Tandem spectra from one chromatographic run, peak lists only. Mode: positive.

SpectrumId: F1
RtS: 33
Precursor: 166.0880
mz_array: [77.039, 103.053, 115.964, 120.081, 131.049, 143.998, 145.018, 149.058, 154.035, 166.086]
intensity_array: [3, 3, 3, 100, 11, 2, 2, 5, 4, 50]

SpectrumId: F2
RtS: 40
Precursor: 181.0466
mz_array: [135.047, 137.059, 139.965, 158.027, 159.972, 163.080, 165.018, 169.044, 175.987, 181.047]
intensity_array: [13, 17, 12, 14, 14, 29, 16, 14, 14, 100]

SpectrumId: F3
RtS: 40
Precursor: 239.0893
mz_array: [123.037, 153.045, 154.077, 163.076, 173.129, 177.089, 207.056, 220.132, 227.072, 239.089]
intensity_array: [11, 10, 12, 15, 12, 21, 9, 9, 10, 100]

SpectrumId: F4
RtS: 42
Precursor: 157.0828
mz_array: [131.975, 133.035, 133.975, 136.100, 140.106, 141.055, 157.083]
intensity_array: [12, 9, 5, 8, 8, 4, 100]

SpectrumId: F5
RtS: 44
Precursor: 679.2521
mz_array: [261.073, 337.105, 338.109, 365.137, 366.083, 366.143, 367.144, 435.085, 475.052, 538.086]
intensity_array: [5, 67, 20, 100, 6, 18, 5, 6, 6, 5]

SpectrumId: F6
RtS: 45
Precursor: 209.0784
mz_array: [105.031, 113.060, 128.052, 136.077, 146.059, 147.064, 148.026, 149.060, 190.050, 209.081]
intensity_array: [19, 10, 15, 10, 100, 19, 11, 28, 19, 59]

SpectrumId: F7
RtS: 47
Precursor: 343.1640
mz_array: [105.032, 155.069, 158.089, 163.076, 164.079, 191.081, 209.086, 263.088, 329.770, 341.163]
intensity_array: [41, 7, 8, 100, 30, 8, 8, 7, 7, 9]

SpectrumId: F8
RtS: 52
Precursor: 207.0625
mz_array: [105.034, 161.022, 163.043, 167.110, 171.057, 171.103, 191.961, 197.006, 204.067, 207.061]
intensity_array: [17, 7, 6, 6, 6, 7, 6, 6, 7, 100]

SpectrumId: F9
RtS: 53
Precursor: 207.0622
mz_array: [101.061, 142.094, 145.086, 147.058, 157.065, 173.949, 177.049, 179.005, 189.078, 207.065]
intensity_array: [8, 9, 9, 8, 9, 9, 8, 8, 13, 100]

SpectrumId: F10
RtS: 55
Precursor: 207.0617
mz_array: [105.033, 148.050, 160.992, 162.007, 168.941, 179.000, 190.071, 196.998, 204.054, 207.065]
intensity_array: [15, 6, 6, 6, 8, 9, 9, 6, 10, 100]

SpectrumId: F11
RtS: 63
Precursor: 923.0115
mz_array: [247.933, 250.914, 321.935, 342.924, 453.951, 565.956, 677.979, 678.968, 789.990, 923.012]
intensity_array: [15, 12, 14, 12, 11, 20, 30, 8, 61, 100]

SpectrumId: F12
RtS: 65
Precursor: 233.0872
mz_array: [105.032, 145.026, 178.056, 181.094, 193.892, 197.066, 209.071, 212.055, 213.124, 215.022]
intensity_array: [92, 60, 57, 74, 72, 100, 57, 62, 62, 60]

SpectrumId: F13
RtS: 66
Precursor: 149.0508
mz_array: [91.059, 100.022, 105.011, 105.033, 106.036, 131.977, 135.102, 137.035]
intensity_array: [11, 7, 12, 100, 22, 9, 8, 12]

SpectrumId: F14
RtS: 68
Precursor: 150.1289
mz_array: [81.074, 95.051, 98.974, 105.030, 105.051, 126.097, 132.970, 135.105, 148.048, 150.128]
intensity_array: [9, 8, 7, 28, 6, 9, 6, 24, 9, 100]

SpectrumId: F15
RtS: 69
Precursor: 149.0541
mz_array: [99.002, 105.033, 106.037, 116.983, 122.017, 132.007, 135.105]
intensity_array: [12, 100, 8, 6, 13, 10, 7]

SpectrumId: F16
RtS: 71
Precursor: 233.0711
mz_array: [97.032, 113.061, 115.055, 160.989, 179.073, 186.949, 213.925, 215.019, 218.073, 227.962]
intensity_array: [26, 51, 34, 31, 30, 31, 34, 73, 100, 29]

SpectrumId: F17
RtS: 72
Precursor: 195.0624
mz_array: [109.957, 121.103, 121.967, 123.043, 127.008, 133.004, 135.046, 152.945, 174.089, 195.061]
intensity_array: [7, 7, 7, 7, 9, 7, 23, 7, 11, 100]

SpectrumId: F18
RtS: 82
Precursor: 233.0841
mz_array: [98.977, 102.054, 105.033, 151.005, 155.072, 161.091, 170.949, 188.066, 189.072, 209.064]
intensity_array: [28, 73, 100, 30, 36, 29, 30, 48, 40, 44]

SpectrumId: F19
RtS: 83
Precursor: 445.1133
mz_array: [128.069, 145.017, 215.012, 219.068, 233.076, 252.067, 269.069, 337.101, 407.067, 445.114]
intensity_array: [7, 9, 8, 9, 8, 11, 8, 8, 10, 100]

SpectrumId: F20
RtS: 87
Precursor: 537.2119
mz_array: [106.036, 141.029, 221.074, 223.146, 225.116, 337.060, 337.104, 338.110, 355.988, 441.024]
intensity_array: [3, 3, 4, 6, 13, 5, 100, 24, 4, 3]

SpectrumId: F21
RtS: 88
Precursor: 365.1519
mz_array: [149.061, 155.109, 164.111, 167.105, 217.075, 251.079, 267.049, 269.860, 285.208, 303.111]
intensity_array: [83, 69, 74, 66, 66, 74, 100, 94, 83, 66]

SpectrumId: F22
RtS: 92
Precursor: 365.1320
mz_array: [123.037, 149.063, 175.119, 240.065, 249.064, 296.034, 298.106, 323.991, 340.858, 365.137]
intensity_array: [3, 2, 2, 3, 3, 3, 3, 2, 3, 100]

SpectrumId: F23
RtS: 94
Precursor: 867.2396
mz_array: [291.085, 445.111, 446.108, 447.134, 512.133, 554.087, 576.993, 648.064, 723.627, 745.159]
intensity_array: [23, 100, 14, 12, 9, 9, 8, 9, 9, 9]

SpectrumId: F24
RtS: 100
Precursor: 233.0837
mz_array: [105.033, 139.033, 143.065, 151.113, 160.997, 169.091, 191.000, 209.075, 215.019, 218.068]
intensity_array: [100, 34, 38, 34, 32, 34, 35, 51, 83, 86]

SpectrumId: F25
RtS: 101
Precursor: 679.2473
mz_array: [97.031, 291.090, 298.903, 333.007, 337.103, 338.107, 365.081, 365.135, 366.141, 367.146]
intensity_array: [3, 3, 4, 3, 45, 17, 4, 100, 22, 4]

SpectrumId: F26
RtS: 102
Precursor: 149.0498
mz_array: [86.019, 94.016, 104.972, 105.034]
intensity_array: [6, 12, 5, 100]

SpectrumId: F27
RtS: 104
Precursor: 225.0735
mz_array: [105.071, 137.058, 149.100, 151.053, 180.007, 191.054, 205.093, 215.015, 217.009, 225.071]
intensity_array: [9, 8, 9, 9, 10, 9, 9, 9, 8, 100]

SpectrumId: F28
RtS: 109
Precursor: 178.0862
mz_array: [106.052, 117.056, 122.015, 125.063, 132.080, 135.120, 146.044, 153.936, 160.073, 178.088]
intensity_array: [8, 15, 8, 11, 9, 7, 15, 9, 11, 100]

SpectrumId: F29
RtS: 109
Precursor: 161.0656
mz_array: [91.051, 117.982, 125.028, 134.010, 134.982, 139.051, 141.956, 147.970, 148.061, 161.066]
intensity_array: [4, 3, 5, 3, 4, 4, 4, 4, 5, 100]

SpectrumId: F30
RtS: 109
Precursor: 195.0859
mz_array: [135.041, 136.050, 138.068, 139.068, 150.014, 151.039, 172.993, 174.052, 185.063, 195.089]
intensity_array: [5, 8, 18, 5, 7, 6, 5, 6, 7, 100]

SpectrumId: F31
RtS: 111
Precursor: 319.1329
mz_array: [150.052, 151.076, 169.020, 231.061, 232.997, 236.205, 261.130, 306.090, 308.135, 309.096]
intensity_array: [52, 67, 56, 57, 57, 57, 100, 57, 54, 56]

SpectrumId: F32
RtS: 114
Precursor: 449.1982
mz_array: [123.042, 137.061, 145.066, 181.048, 235.045, 291.079, 294.996, 303.078, 368.132, 449.200]
intensity_array: [16, 9, 10, 11, 10, 10, 9, 25, 9, 100]

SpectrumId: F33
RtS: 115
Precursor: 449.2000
mz_array: [151.037, 185.082, 187.058, 233.052, 267.121, 285.033, 303.080, 333.165, 447.201, 449.199]
intensity_array: [18, 12, 9, 10, 11, 10, 21, 9, 10, 100]

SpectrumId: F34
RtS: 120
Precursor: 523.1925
mz_array: [209.079, 217.076, 265.048, 267.118, 303.032, 309.129, 321.092, 337.106, 338.116, 498.497]
intensity_array: [15, 5, 4, 5, 5, 5, 5, 100, 17, 6]

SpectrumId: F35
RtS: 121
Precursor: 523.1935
mz_array: [95.010, 209.078, 211.062, 251.129, 259.007, 337.104, 338.101, 339.122, 498.496, 519.145]
intensity_array: [5, 13, 5, 5, 6, 100, 23, 6, 7, 6]

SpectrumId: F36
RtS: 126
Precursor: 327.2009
mz_array: [89.061, 107.070, 133.087, 177.109, 221.144, 249.073, 268.065, 311.162, 325.175, 327.199]
intensity_array: [58, 8, 100, 49, 8, 6, 7, 7, 11, 58]

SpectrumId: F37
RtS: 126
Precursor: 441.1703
mz_array: [92.980, 201.051, 259.031, 279.088, 374.097, 379.030, 391.162, 407.200, 439.222, 441.173]
intensity_array: [8, 10, 9, 9, 8, 9, 9, 9, 12, 100]

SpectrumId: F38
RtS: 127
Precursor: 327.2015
mz_array: [89.059, 133.087, 177.112, 178.100, 239.109, 239.145, 309.185, 325.122, 325.162, 327.199]
intensity_array: [100, 51, 27, 5, 5, 7, 8, 6, 16, 91]

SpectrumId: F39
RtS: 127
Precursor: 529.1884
mz_array: [199.067, 273.070, 282.137, 297.136, 301.072, 317.080, 333.050, 335.121, 422.115, 529.190]
intensity_array: [9, 10, 8, 9, 7, 9, 11, 8, 9, 100]

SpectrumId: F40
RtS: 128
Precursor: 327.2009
mz_array: [89.060, 133.086, 134.090, 177.112, 188.072, 221.135, 260.047, 307.148, 325.161, 327.198]
intensity_array: [61, 83, 20, 63, 13, 25, 13, 13, 39, 100]

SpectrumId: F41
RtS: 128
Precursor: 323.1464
mz_array: [134.094, 149.105, 170.061, 189.140, 205.132, 220.116, 287.145, 307.156, 321.125, 323.150]
intensity_array: [7, 7, 7, 9, 7, 7, 8, 7, 9, 100]

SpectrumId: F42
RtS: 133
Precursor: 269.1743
mz_array: [135.087, 149.095, 179.107, 209.078, 233.160, 251.126, 251.164, 252.163, 267.156, 269.172]
intensity_array: [18, 20, 29, 15, 22, 17, 15, 16, 15, 100]

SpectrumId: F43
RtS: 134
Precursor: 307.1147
mz_array: [105.034, 123.058, 124.049, 132.079, 147.079, 187.060, 200.898, 216.083, 243.055, 307.114]
intensity_array: [9, 7, 8, 8, 10, 9, 7, 8, 7, 100]

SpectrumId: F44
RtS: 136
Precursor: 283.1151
mz_array: [105.035, 125.102, 130.966, 165.088, 198.000, 209.119, 219.015, 265.142, 281.137, 283.116]
intensity_array: [6, 3, 3, 3, 3, 3, 4, 10, 12, 100]

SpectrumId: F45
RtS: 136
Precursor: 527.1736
mz_array: [163.070, 195.124, 223.110, 267.119, 269.131, 280.026, 281.058, 283.152, 525.201, 527.172]
intensity_array: [16, 19, 14, 27, 13, 15, 16, 37, 14, 100]

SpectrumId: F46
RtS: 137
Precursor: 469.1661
mz_array: [155.070, 167.072, 180.037, 232.064, 305.102, 325.105, 337.104, 441.189, 466.210, 469.170]
intensity_array: [43, 34, 21, 22, 30, 22, 35, 28, 21, 100]

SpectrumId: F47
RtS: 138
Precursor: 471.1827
mz_array: [209.085, 211.146, 219.064, 234.087, 283.148, 309.039, 325.181, 441.170, 468.203, 471.182]
intensity_array: [4, 3, 4, 17, 5, 5, 3, 4, 5, 100]

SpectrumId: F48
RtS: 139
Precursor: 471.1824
mz_array: [181.051, 183.073, 234.083, 235.091, 283.152, 302.121, 468.241, 469.193, 469.226, 471.183]
intensity_array: [16, 6, 8, 7, 9, 7, 7, 10, 10, 100]

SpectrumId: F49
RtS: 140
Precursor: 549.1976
mz_array: [167.070, 233.081, 237.157, 291.129, 337.106, 338.106, 339.115, 415.087, 513.404, 549.191]
intensity_array: [11, 10, 11, 9, 100, 23, 11, 11, 9, 33]

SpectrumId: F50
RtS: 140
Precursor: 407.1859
mz_array: [86.099, 152.065, 174.052, 249.110, 299.029, 363.093, 391.170, 405.172, 405.237, 407.189]
intensity_array: [12, 11, 11, 29, 12, 16, 15, 25, 14, 100]

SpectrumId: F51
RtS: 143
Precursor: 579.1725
mz_array: [181.048, 265.104, 265.143, 266.118, 267.152, 283.155, 323.148, 337.104, 577.176, 579.174]
intensity_array: [16, 26, 26, 17, 21, 28, 52, 77, 14, 100]

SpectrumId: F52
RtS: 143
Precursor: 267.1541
mz_array: [113.080, 160.077, 161.096, 167.064, 189.071, 233.114, 247.044, 249.106, 256.056, 267.156]
intensity_array: [35, 32, 49, 38, 47, 37, 33, 34, 35, 100]

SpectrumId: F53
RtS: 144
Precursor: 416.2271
mz_array: [123.119, 202.110, 209.074, 213.081, 216.124, 217.124, 237.086, 316.119, 331.030, 416.224]
intensity_array: [11, 7, 7, 6, 100, 17, 7, 6, 6, 66]

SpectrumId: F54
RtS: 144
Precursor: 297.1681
mz_array: [95.049, 128.107, 137.058, 239.070, 249.073, 279.162, 280.153, 281.147, 295.154, 297.166]
intensity_array: [10, 11, 8, 8, 9, 10, 12, 10, 11, 100]

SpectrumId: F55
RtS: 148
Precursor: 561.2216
mz_array: [195.029, 213.042, 231.055, 249.065, 250.067, 337.107, 387.133, 388.135, 389.134, 405.143]
intensity_array: [3, 14, 37, 36, 2, 5, 100, 17, 4, 6]

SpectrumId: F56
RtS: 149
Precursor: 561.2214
mz_array: [167.069, 213.040, 231.054, 249.063, 337.102, 385.167, 387.066, 387.134, 388.132, 559.228]
intensity_array: [14, 14, 26, 51, 22, 19, 7, 100, 22, 7]

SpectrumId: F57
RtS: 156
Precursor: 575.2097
mz_array: [149.083, 181.046, 279.123, 287.053, 321.128, 337.104, 365.133, 431.168, 573.194, 575.217]
intensity_array: [20, 21, 22, 16, 17, 62, 41, 20, 14, 100]

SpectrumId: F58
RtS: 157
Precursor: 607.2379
mz_array: [281.134, 291.124, 292.126, 321.134, 337.107, 365.138, 366.143, 445.179, 605.218, 607.238]
intensity_array: [10, 15, 11, 9, 21, 19, 14, 12, 100, 87]

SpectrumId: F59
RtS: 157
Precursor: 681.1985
mz_array: [249.113, 323.164, 335.148, 337.106, 338.114, 365.135, 366.142, 367.169, 369.187, 422.131]
intensity_array: [11, 5, 6, 41, 10, 100, 33, 6, 5, 6]

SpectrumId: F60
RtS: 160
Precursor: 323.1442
mz_array: [126.093, 136.074, 164.071, 182.080, 200.090, 263.088, 305.136, 321.131, 321.164, 323.145]
intensity_array: [25, 3, 3, 7, 4, 3, 8, 12, 3, 100]

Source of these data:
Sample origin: Homo sapiens
Acquired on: maXis
Sample: material: feces
Study: Danone fermentation study
